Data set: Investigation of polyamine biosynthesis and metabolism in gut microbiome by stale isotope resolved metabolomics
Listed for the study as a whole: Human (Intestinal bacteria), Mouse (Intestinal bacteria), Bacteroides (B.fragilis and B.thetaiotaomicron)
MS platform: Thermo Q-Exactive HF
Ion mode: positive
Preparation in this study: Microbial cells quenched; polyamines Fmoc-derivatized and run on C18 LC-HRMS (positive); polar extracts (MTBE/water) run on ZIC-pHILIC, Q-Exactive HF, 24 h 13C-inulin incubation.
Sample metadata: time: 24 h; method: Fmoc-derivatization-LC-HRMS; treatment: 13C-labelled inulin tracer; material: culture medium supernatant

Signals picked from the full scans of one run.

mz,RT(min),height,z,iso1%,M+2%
159.9922,1.05,5.5e5,-,-,-
227.9824,1.05,5.2e5,-,-,-
301.9827,1.06,2.1e6,1,10,-
420.9808,1.06,1.4e6,-,-,-
392.0275,1.06,1.3e6,1,14,-
127.1118,1.06,8.3e5,-,-,-
460.0149,1.06,5.9e5,-,-,-
530.0399,1.06,5.5e5,1,25,-
143.1066,1.06,5.2e5,-,-,-
116.0527,1.07,2.1e6,-,-,-
324.9986,1.07,9.5e5,1,15,-
121.0648,1.07,9.9e5,-,-,-
137.1323,1.07,9.2e5,-,-,-
154.1224,1.07,5.0e5,-,-,-
557.9897,1.08,2.7e6,1,22,-
241.0613,1.08,6.2e5,-,-,-
255.9773,1.08,5.3e5,-,-,-
123.0441,1.09,5.7e5,-,-,-
143.0813,1.10,1.5e6,-,-,-
311.0263,1.10,8.8e5,-,-,-
268.1036,1.10,1.4e6,-,-,-
249.0518,1.11,1.3e6,1,10,-
102.0827,1.11,6.2e5,-,-,-
273.1204,1.11,5.7e5,-,-,-
121.0649,1.11,2.4e6,1,8,-
371.0924,1.11,1.3e6,-,-,-
98.0604,1.11,7.7e5,-,-,-
237.1342,1.11,5.7e5,-,-,-
481.0912,1.11,5.0e5,1,29,-
124.0757,1.11,5.0e5,-,-,-
189.1618,1.12,1.5e6,-,-,-
85.0653,1.12,9.8e5,-,-,-
195.0061,1.12,9.4e5,1,18,-
120.0930,1.12,9.4e5,-,-,-
165.1246,1.12,7.6e5,-,-,-
344.0824,1.12,6.3e5,-,-,-
174.1487,1.12,5.2e5,-,-,-
143.0814,1.12,2.1e6,1,9,-
102.1029,1.12,1.4e6,-,-,-
133.0317,1.12,1.3e6,1,15,-
118.0864,1.12,1.3e6,1,11,-
245.0995,1.12,1.0e6,-,-,-
187.1551,1.12,8.3e5,-,-,-
269.1065,1.12,7.8e5,-,-,-
246.2060,1.12,7.7e5,-,-,-
115.0503,1.12,7.5e5,-,-,-
165.1021,1.12,6.6e5,-,-,-
142.0748,1.12,6.4e5,-,-,-
373.0970,1.12,5.9e5,-,-,-
136.0616,1.12,5.2e5,-,-,-
195.0763,1.13,2.6e6,1,10,-
251.1498,1.13,2.3e6,1,13,-
186.1850,1.13,1.7e6,-,-,-
140.0680,1.13,1.1e6,-,-,-
125.0710,1.13,9.6e5,-,-,-
160.1079,1.13,9.2e5,-,-,-
151.0422,1.13,8.4e5,-,-,-
100.0760,1.13,8.2e5,-,-,-
165.0632,1.13,7.5e5,-,-,-
145.0429,1.13,7.0e5,-,-,-
167.0816,1.13,6.5e5,-,-,-
227.0634,1.13,5.5e5,-,-,-
171.0626,1.13,5.4e5,-,-,-
132.1018,1.13,5.1e5,-,-,-
89.0714,1.13,4.9e5,-,-,-
122.0965,1.14,1.2e6,-,-,-
231.0836,1.14,1.0e6,-,-,-
273.1317,1.14,6.3e5,-,-,-
116.0707,1.14,6.1e5,-,-,-
153.1021,1.14,5.4e5,-,-,-
256.1763,1.14,1.9e6,1,14,-
137.1072,1.14,1.1e6,-,-,-
173.0782,1.15,2.6e6,-,-,-
136.0214,1.15,2.1e6,-,-,-
248.1002,1.15,6.9e5,-,-,-
113.0963,1.15,5.8e5,-,-,-
151.1228,1.16,2.2e6,1,10,-
87.0445,1.16,2.1e6,-,-,-
181.1333,1.16,6.1e5,-,-,-
138.0912,1.16,5.4e5,-,-,-
114.0915,1.16,2.3e6,-,-,-
179.0788,1.16,1.4e6,-,-,-
80.0500,1.16,1.4e6,-,-,-
162.9976,1.16,1.3e6,-,-,-
157.0971,1.16,6.7e5,-,-,-
485.3581,1.16,5.9e5,1,32,-
130.1226,1.16,5.8e5,-,-,-
192.0241,1.16,4.9e5,-,-,-
108.0422,1.17,5.4e5,-,-,-
101.0236,1.18,2.9e6,1,5,-
243.1826,1.18,1.8e6,-,-,-
217.0097,1.18,9.7e5,-,-,-
149.0448,1.18,7.2e5,-,-,-
153.0909,1.18,6.6e5,-,-,-
109.1014,1.18,6.2e5,-,-,-
189.1119,1.19,1.6e6,1,11,-
250.1281,1.19,1.3e6,-,-,-
108.0527,1.19,1.0e6,-,-,-
141.0656,1.19,5.4e5,-,-,-
90.0739,1.19,4.9e5,-,-,-
